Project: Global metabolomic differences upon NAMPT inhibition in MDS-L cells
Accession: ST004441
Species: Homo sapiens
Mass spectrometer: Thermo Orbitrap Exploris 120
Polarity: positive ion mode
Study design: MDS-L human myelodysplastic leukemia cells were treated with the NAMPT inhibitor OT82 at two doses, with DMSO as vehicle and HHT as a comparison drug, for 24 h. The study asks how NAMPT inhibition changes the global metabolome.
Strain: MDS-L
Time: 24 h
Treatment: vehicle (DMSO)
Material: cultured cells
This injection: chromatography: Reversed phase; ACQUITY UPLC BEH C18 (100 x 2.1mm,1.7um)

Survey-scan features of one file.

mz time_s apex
330.264 141 1.3e5
312.230 141 9.2e4
241.177 141 7.7e4
289.154 141 7.6e4
451.805 141 7.2e4
449.327 141 5.6e4
219.196 141 3.5e4
294.264 141 3.5e4
309.326 141 1.6e5
429.792 141 8.0e4
235.169 141 4.8e4
427.314 141 4.2e4
339.172 141 2.9e4
326.877 141 2.8e4
99.014 141 7.1e4
204.138 141 3.6e4
371.327 142 4.8e4
90.216 142 4.8e4
90.008 142 4.7e4
709.167 142 4.6e4
242.096 142 4.5e4
107.967 142 3.8e4
351.193 142 3.8e4
365.135 142 3.0e5
198.185 142 1.2e5
91.055 142 9.4e4
428.373 142 8.9e4
243.942 142 4.4e4
331.268 142 4.3e4
703.215 142 3.8e4
333.329 142 3.3e4
135.907 142 2.9e4
83.060 143 3.4e5
101.071 143 1.4e5
440.421 143 1.4e5
162.104 143 6.3e4
850.555 143 5.5e4
388.211 143 5.4e4
134.097 143 4.8e4
754.719 143 6.4e4
765.724 143 5.4e4
704.517 143 5.3e4
393.310 143 3.7e4
134.095 143 3.5e4
766.575 143 3.3e4
79.029 143 1.2e5
707.170 143 1.1e5
268.300 143 9.6e4
708.170 143 9.0e4
459.356 143 8.0e4
702.214 143 6.9e4
383.204 143 6.8e4
660.490 143 6.6e4
92.057 143 4.6e4
167.129 143 3.6e4
68.993 143 3.0e4
192.084 143 2.9e4
444.309 144 3.0e5
430.389 144 1.7e5
616.463 144 1.1e5
217.105 144 8.1e4
746.510 144 7.1e4
103.956 144 5.2e4
621.419 144 4.3e4
488.359 144 3.9e4
116.071 144 3.0e4
164.930 144 2.7e4
153.113 144 9.1e4
360.459 144 5.9e4
82.053 144 5.2e4
108.068 144 5.2e4
306.264 144 4.7e4
84.081 144 4.7e4
730.246 144 4.5e4
445.121 144 4.5e4
250.178 144 3.5e4
405.261 144 8.8e4
159.969 144 5.2e4
361.234 144 1.1e5
572.437 144 1.1e5
577.393 144 6.6e4
384.311 144 4.6e4
469.099 144 4.0e4
77.999 144 3.3e4
467.102 145 1.6e5
528.411 145 1.6e5
533.367 145 1.0e5
111.522 145 3.6e4
781.556 145 3.5e4
747.514 145 2.6e4
484.385 145 2.1e5
69.045 145 1.4e5
489.340 145 1.0e5
130.905 145 5.8e4
546.866 145 4.5e4
544.388 145 3.4e4
132.102 145 3.3e4
704.579 145 3.1e4
175.131 145 2.8e4
279.159 145 2.2e5
149.023 145 8.6e4
301.141 145 4.8e4
89.507 146 3.7e5
445.314 146 1.4e5
440.358 146 8.6e4
524.852 146 5.7e4
176.106 146 3.6e4
75.100 146 9.2e4
291.229 146 4.8e4
177.164 146 3.3e4
468.390 146 2.6e4
401.287 146 1.8e5
396.333 146 7.9e4
500.361 146 6.4e4
258.243 146 6.3e4
468.102 146 5.3e4
424.363 146 4.0e4
522.375 146 2.9e4
90.008 146 2.6e4
357.262 146 2.0e5
502.839 146 7.7e4
482.812 146 7.5e4
352.306 146 5.0e4
313.235 147 2.0e5
336.311 147 1.3e5
480.826 147 9.5e4
349.236 147 9.4e4
380.337 147 6.2e4
483.303 147 6.0e4
103.956 147 5.9e4
384.266 147 3.8e4
485.291 147 3.0e4
308.280 147 2.7e4
402.409 147 2.7e4
478.348 147 6.5e4
460.800 147 4.8e4
269.209 147 4.4e4
463.278 147 3.5e4
102.092 147 3.1e4
461.290 147 3.1e4
83.061 147 4.0e5
111.092 147 1.4e5
458.813 147 1.0e5
113.108 147 8.4e4
708.512 147 1.6e5
436.800 147 1.2e5
443.240 147 7.1e4
456.335 147 5.7e4
459.236 147 5.6e4
441.264 147 4.8e4
388.851 147 4.0e4
482.311 147 3.4e4
438.787 147 2.9e4
371.183 148 1.3e5
592.327 148 8.6e4
394.259 148 7.4e4
103.955 148 6.4e4
439.277 148 5.8e4
434.322 148 5.4e4
810.558 148 3.9e4
762.593 148 3.7e4
569.251 148 2.9e4
759.573 148 2.8e4
815.514 148 2.6e4
466.317 148 3.4e4
771.487 148 2.6e4
83.061 148 4.8e5
95.061 148 1.0e5
97.076 148 9.5e4
414.786 148 6.2e4
417.264 148 4.5e4
766.533 148 4.3e4
125.090 148 4.3e4
722.507 149 5.5e4
394.329 149 3.3e4
70.065 149 3.0e4
762.558 149 2.7e4
727.461 149 3.7e4
678.479 149 7.6e4
683.435 149 3.8e4
718.532 149 3.7e4
723.487 149 3.5e4
462.367 150 2.7e4
634.453 150 7.4e4
487.340 150 6.7e4
674.505 150 6.1e4
639.408 150 3.9e4
579.275 150 3.7e4
679.461 150 2.9e4
355.245 150 2.8e4
602.351 150 8.2e4
400.379 150 4.2e4
635.880 150 2.6e4
556.860 150 8.6e4
590.427 150 8.1e4
630.479 150 6.7e4
369.384 150 6.3e4
595.382 150 5.2e4
635.435 150 4.6e4
488.873 151 1.3e5
